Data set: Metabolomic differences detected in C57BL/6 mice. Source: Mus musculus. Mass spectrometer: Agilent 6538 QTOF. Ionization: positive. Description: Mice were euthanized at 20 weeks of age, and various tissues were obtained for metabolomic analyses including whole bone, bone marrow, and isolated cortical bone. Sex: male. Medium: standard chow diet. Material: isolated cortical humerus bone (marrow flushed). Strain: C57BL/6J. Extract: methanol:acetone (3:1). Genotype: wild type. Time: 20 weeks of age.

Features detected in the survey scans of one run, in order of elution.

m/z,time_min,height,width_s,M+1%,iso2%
870.780,3.57,2.4e3,15,-,-
430.908,3.57,2.3e3,11,-,-
834.740,3.57,2.1e3,18,-,-
282.277,3.57,2.0e3,15,-,-
520.815,3.57,1.9e3,20,-,-
970.717,3.57,1.8e3,19,81,-
835.758,3.57,1.7e3,15,-,-
954.739,3.57,1.6e3,19,-,-
986.700,3.57,1.6e3,8,-,-
919.719,3.57,1.5e3,16,-,-
918.702,3.57,1.4e3,15,-,-
1122.661,3.57,1.4e3,14,-,-
450.208,3.57,1.4e3,10,-,-
809.750,3.57,1.4e3,10,-,-
1139.656,3.57,1.3e3,8,77,-
980.756,3.57,1.3e3,10,-,-
944.709,3.57,1.3e3,16,-,-
1029.695,3.57,1.2e3,12,-,-
592.383,3.59,6.8e3,8,31,-
453.157,3.59,6.0e3,12,-,-
158.959,3.59,5.6e3,12,-,-
626.829,3.59,4.6e3,8,-,-
640.812,3.59,4.1e3,15,-,-
708.800,3.59,3.6e3,8,-,-
436.856,3.59,2.8e3,18,-,-
404.912,3.59,2.2e3,15,-,-
336.918,3.59,2.0e3,8,-,-
277.100,3.59,1.8e3,52,-,-
938.762,3.59,1.6e3,11,-,-
657.800,3.59,1.4e3,12,-,-
892.703,3.59,1.4e3,7,-,-
619.337,3.59,1.4e3,14,-,-
715.361,3.59,1.3e3,10,-,-
1064.711,3.59,1.3e3,11,-,-
1038.700,3.59,1.2e3,5,-,-
618.343,3.61,4.4e3,15,-,-
135.102,3.61,4.3e3,68,-,-
650.399,3.61,4.0e3,14,76,-
158.149,3.61,3.5e3,44,-,-
381.073,3.61,3.1e3,11,-,-
111.091,3.61,3.0e3,16,-,-
452.831,3.61,2.2e3,23,-,-
782.734,3.61,1.8e3,16,-,-
747.489,3.61,1.8e3,10,-,-
773.498,3.61,1.5e3,12,-,-
365.100,3.63,7.9e3,8,-,-
234.891,3.63,6.5e3,8,-,-
588.841,3.63,4.7e3,8,-,-
284.179,3.63,4.1e3,4,-,-
218.915,3.63,3.8e3,4,-,-
511.209,3.63,3.3e3,5,-,-
586.851,3.63,2.5e3,11,-,-
642.918,3.63,2.2e3,15,-,-
1125.641,3.63,1.9e3,16,-,-
190.155,3.63,1.5e3,7,-,-
610.859,3.63,1.4e3,11,-,-
107.070,3.66,7.1e3,29,-,-
222.864,3.66,5.7e3,8,-,-
238.836,3.66,4.9e3,20,-,-
594.340,3.66,4.7e3,16,54,-
627.265,3.66,3.7e3,5,-,-
206.890,3.66,3.2e3,5,-,-
224.862,3.66,3.0e3,16,-,-
408.763,3.66,2.2e3,15,-,-
422.739,3.66,2.1e3,16,-,-
609.304,3.66,2.1e3,10,-,-
254.039,3.66,1.8e3,12,-,-
280.818,3.66,1.6e3,14,-,-
628.398,3.66,1.3e3,11,-,-
242.071,3.68,2.7e3,16,-,-
246.070,3.68,2.3e3,12,-,-
302.741,3.68,2.1e3,12,-,-
434.765,3.68,1.9e3,20,-,-
726.548,3.68,1.7e3,7,-,-
946.486,3.68,1.5e3,14,-,-
878.492,3.68,1.5e3,7,-,-
894.469,3.68,1.3e3,8,-,-
988.466,3.68,1.3e3,11,-,-
608.643,3.68,1.1e3,8,-,-
288.765,3.70,3.5e3,10,-,-
625.280,3.70,2.7e3,7,-,-
286.765,3.70,2.1e3,8,-,-
306.736,3.70,2.1e3,10,-,-
766.531,3.70,1.7e3,10,-,-
314.767,3.70,1.6e3,12,-,-
556.626,3.70,1.4e3,10,-,-
290.760,3.70,1.4e3,10,-,-
524.672,3.70,1.4e3,12,-,-
540.652,3.70,1.3e3,10,-,-
794.532,3.70,1.3e3,7,-,-
850.493,3.70,1.2e3,7,-,-
810.512,3.70,1.2e3,5,-,-
752.556,3.70,1.1e3,11,-,-
892.473,3.70,1.1e3,10,-,-
424.737,3.72,2.2e3,18,-,-
246.780,3.72,2.2e3,12,-,-
446.658,3.72,1.7e3,8,-,-
634.646,3.72,1.6e3,7,-,-
610.635,3.72,1.6e3,10,-,-
320.712,3.72,1.5e3,7,-,-
962.457,3.72,1.5e3,8,-,-
718.602,3.72,1.4e3,14,-,-
818.541,3.72,1.4e3,11,-,-
1004.441,3.72,1.3e3,10,-,-
836.519,3.72,1.3e3,5,-,-
910.450,3.72,1.2e3,5,-,-
254.810,3.75,6.6e3,18,-,-
243.177,3.75,4.2e3,10,-,-
225.985,3.75,3.1e3,14,-,-
304.735,3.75,2.8e3,15,-,-
244.785,3.75,2.0e3,14,-,-
760.582,3.75,1.9e3,12,-,-
430.685,3.75,1.7e3,7,-,-
650.621,3.75,1.5e3,14,-,-
846.546,3.75,1.3e3,11,-,-
876.498,3.75,1.3e3,11,-,-
666.597,3.75,1.3e3,10,-,-
482.689,3.75,1.2e3,14,-,-
116.887,3.77,7.6e3,22,-,-
188.031,3.77,6.6e3,15,-,-
256.807,3.77,6.0e3,16,-,-
204.004,3.77,3.0e3,8,-,-
210.013,3.77,2.5e3,18,-,-
440.710,3.77,2.2e3,16,-,-
624.611,3.77,1.4e3,8,-,-
382.752,3.77,1.4e3,15,-,-
820.543,3.77,1.4e3,5,-,-
262.044,3.77,1.4e3,10,-,-
870.551,3.77,1.3e3,10,-,-
270.014,3.79,3.2e3,14,-,-
432.766,3.79,2.5e3,22,-,-
712.657,3.79,1.6e3,18,-,-
508.695,3.79,1.5e3,10,-,-
644.674,3.79,1.5e3,19,-,-
374.813,3.79,1.5e3,22,-,-
912.532,3.79,1.4e3,10,-,-
452.735,3.79,1.3e3,8,-,-
208.886,3.79,1.3e3,16,-,-
728.631,3.79,1.3e3,18,-,-
502.751,3.79,1.1e3,11,-,-
986.471,3.79,1.1e3,8,-,-
588.335,3.82,7.3e3,7,29,-
605.319,3.82,3.2e3,11,-,-
602.328,3.82,3.2e3,16,82,-
240.834,3.82,3.0e3,22,-,-
1169.665,3.82,2.9e3,14,70,-
672.410,3.82,2.7e3,14,72,-
812.592,3.82,1.7e3,11,-,-
702.629,3.82,1.6e3,15,-,-
492.719,3.82,1.6e3,15,-,-
418.787,3.82,1.4e3,10,-,-
398.728,3.82,1.4e3,7,-,-
678.620,3.82,1.3e3,11,-,-
602.686,3.82,1.3e3,11,-,-
202.175,3.82,1.3e3,12,-,-
954.510,3.82,1.2e3,8,-,-
558.712,3.82,1.2e3,8,-,-
671.292,3.84,2.2e3,11,-,-
450.739,3.84,2.1e3,19,-,-
636.409,3.84,2.0e3,10,-,-
460.770,3.84,1.9e3,20,-,-
932.590,3.84,1.6e3,8,-,-
466.716,3.84,1.5e3,18,-,-
528.758,3.84,1.5e3,11,-,-
798.615,3.84,1.4e3,14,-,-
970.492,3.84,1.4e3,10,-,-
802.561,3.84,1.4e3,7,-,-
310.303,3.84,1.2e3,11,-,-
930.508,3.84,1.2e3,12,-,-
856.574,3.84,1.1e3,8,-,-
966.548,3.84,1.1e3,12,-,-
956.514,3.84,1.1e3,7,-,-
184.089,3.86,9.2e3,14,-,-
250.862,3.86,5.6e3,23,-,-
266.840,3.86,5.2e3,16,-,-
681.323,3.86,4.1e3,11,-,-
274.870,3.86,2.8e3,15,-,-
680.406,3.86,2.2e3,12,-,-
448.741,3.86,2.2e3,16,-,-
687.263,3.86,1.9e3,10,-,-
304.025,3.86,1.9e3,8,-,-
854.578,3.86,1.7e3,7,-,-
174.015,3.86,1.6e3,12,-,-
786.592,3.86,1.5e3,14,-,-
584.713,3.86,1.5e3,10,-,-
576.685,3.86,1.4e3,15,-,-
392.785,3.86,1.4e3,11,-,-
271.972,3.86,1.4e3,10,-,-
654.699,3.86,1.4e3,22,-,-
376.808,3.86,1.3e3,8,-,-
938.540,3.86,1.3e3,10,-,-
518.730,3.86,1.2e3,12,-,-
890.605,3.86,1.2e3,8,-,-
922.560,3.86,1.1e3,10,-,-
510.784,3.86,1.1e3,8,-,-
697.292,3.88,4.5e3,10,-,-
255.994,3.88,2.6e3,8,-,-
652.699,3.88,1.7e3,7,-,-
474.745,3.88,1.6e3,7,-,-
880.577,3.88,1.5e3,5,-,-
